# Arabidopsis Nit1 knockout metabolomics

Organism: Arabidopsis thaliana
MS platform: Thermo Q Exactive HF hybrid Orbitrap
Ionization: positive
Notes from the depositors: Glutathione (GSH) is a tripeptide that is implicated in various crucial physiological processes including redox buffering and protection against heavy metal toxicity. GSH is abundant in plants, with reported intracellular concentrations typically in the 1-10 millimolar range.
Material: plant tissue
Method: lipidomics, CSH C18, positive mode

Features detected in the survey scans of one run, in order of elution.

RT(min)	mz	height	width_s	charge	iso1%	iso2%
12.30	1107.0578	8.5e5	2	1	87	-
12.32	367.3363	1.3e6	2	1	35	-
12.32	1088.0519	7.8e5	2	-	-	-
12.32	851.6209	7.4e5	2	-	-	-
12.33	1055.0267	1.4e6	2	1	82	40
12.33	681.6344	2.1e6	5	1	54	15
12.33	698.6613	7.0e5	2	-	-	-
12.33	543.4929	5.7e5	4	-	-	-
12.34	1005.0106	8.5e5	1	1	70	-
12.35	1135.0894	1.7e6	2	1	97	45
12.35	214.1090	5.8e5	4	-	-	-
12.35	213.1912	5.6e5	30	-	-	-
12.36	1027.9794	5.1e6	2	1	73	28
12.36	214.0741	8.6e5	16	-	-	-
12.37	659.6346	3.6e6	2	1	42	11
12.37	1049.9612	3.3e6	2	1	91	32
12.37	1115.0850	1.8e6	2	1	102	60
12.37	1084.0604	5.9e5	2	-	-	-
12.37	1123.0891	4.5e6	2	1	82	38
12.37	682.6374	5.8e5	2	-	-	-
12.38	1163.1206	2.8e6	2	1	104	47
12.39	144.1749	1.2e6	58	-	-	-
12.39	1033.0423	1.1e6	2	1	79	44
12.41	1177.1360	5.8e5	1	1	92	66
12.42	1151.1204	2.0e6	3	1	79	41
12.42	1191.1514	9.6e5	2	1	80	37
12.43	961.8378	7.6e5	2	1	59	29
12.43	1061.0732	5.3e5	2	1	80	-
12.44	131.1625	4.3e6	3	-	-	-
12.44	1101.1047	5.5e5	2	1	105	-
12.47	209.0811	3.6e6	3	1	12	-
12.47	191.0706	2.8e6	3	1	13	-
12.47	167.0341	1.1e6	3	1	6	-
12.47	1029.9013	6.6e5	2	1	79	38
12.48	159.0112	1.8e6	24	-	-	-
12.48	492.4052	1.4e6	35	-	-	-
12.48	532.4401	6.9e5	27	1	32	-
12.50	141.0006	4.8e6	26	-	-	-
12.52	380.2799	2.1e6	42	-	-	-
12.52	352.2487	1.1e6	28	1	20	-
12.52	338.3420	8.0e5	39	-	-	-
12.52	214.1056	6.7e5	42	-	-	-
12.52	121.0286	6.5e5	22	-	-	-
12.52	435.3222	5.5e5	9	-	-	-
12.53	323.1969	1.1e6	21	-	-	-
12.55	214.1019	1.6e6	34	-	-	-
12.55	214.0742	6.2e5	16	-	-	-
12.56	265.1439	5.7e5	17	-	-	-
12.58	214.0803	2.0e6	20	-	-	-
12.58	149.0201	1.0e6	6	-	-	-
12.58	149.0175	6.8e5	8	-	-	-
12.58	279.1452	8.1e5	31	-	-	-
12.62	236.0720	3.5e6	15	-	-	-
12.62	214.1013	1.6e6	9	-	-	-
12.62	132.1384	1.1e6	44	-	-	-
12.62	130.1617	8.7e5	4	-	-	-
12.62	229.1093	7.2e5	22	-	-	-
12.62	277.9108	5.3e5	15	-	-	-
12.63	219.0478	9.1e5	67	1	10	-
12.63	279.1739	7.3e5	25	-	-	-
12.63	160.0230	7.2e5	70	-	-	-
12.65	338.2332	7.0e5	23	-	-	-
12.69	413.2667	3.6e6	4	1	30	3
12.69	216.9229	2.6e6	3	-	-	-
12.69	218.9200	8.5e5	3	-	-	-
12.69	156.1133	2.3e6	11	-	-	-
12.69	352.8979	1.2e6	2	-	-	-
12.69	129.1024	9.4e5	25	-	-	-
12.69	178.0953	7.3e5	2	-	-	-
12.69	429.2408	6.2e5	2	-	-	-
12.70	247.1668	3.0e6	3	1	11	-
12.70	769.4873	3.0e6	1	-	-	-
12.70	871.5740	2.3e6	1	1	66	-
12.70	362.9267	2.3e6	2	-	-	-
12.70	430.9143	2.2e6	2	-	-	-
12.70	317.1153	2.1e6	3	1	19	-
12.70	498.9016	1.4e6	2	-	-	-
12.70	420.8854	1.1e6	2	-	-	-
12.70	294.9393	1.0e6	3	-	-	-
12.70	158.9642	9.8e5	3	-	-	-
12.70	488.8729	9.2e5	2	-	-	-
12.70	566.8891	8.9e5	2	-	-	-
12.70	716.6722	8.9e5	1	-	-	-
12.70	252.0459	6.9e5	8	-	-	-
12.70	556.8609	6.3e5	2	-	-	-
12.70	634.8770	5.3e5	2	-	-	-
12.71	300.1450	3.0e6	3	-	-	-
12.71	242.1209	2.3e6	3	1	11	-
12.71	187.0578	1.6e6	3	1	20	7
12.71	258.0980	1.5e6	5	1	4	14
12.71	200.0740	1.0e6	9	-	-	-
12.72	198.9568	1.4e6	2	-	-	-
12.72	284.9938	1.1e6	3	-	-	-
12.73	128.9537	2.1e6	2	-	-	-
12.73	164.9207	8.9e5	11	-	-	-
12.74	264.9286	7.4e5	3	-	-	-
12.74	258.1501	6.5e5	5	-	-	-
12.75	226.9517	4.4e6	5	-	-	-
12.75	362.9267	1.0e6	4	-	-	-
12.75	430.9142	8.8e5	3	-	-	-
12.75	230.1405	5.3e5	9	1	17	-
12.76	352.8978	5.9e5	4	-	-	-
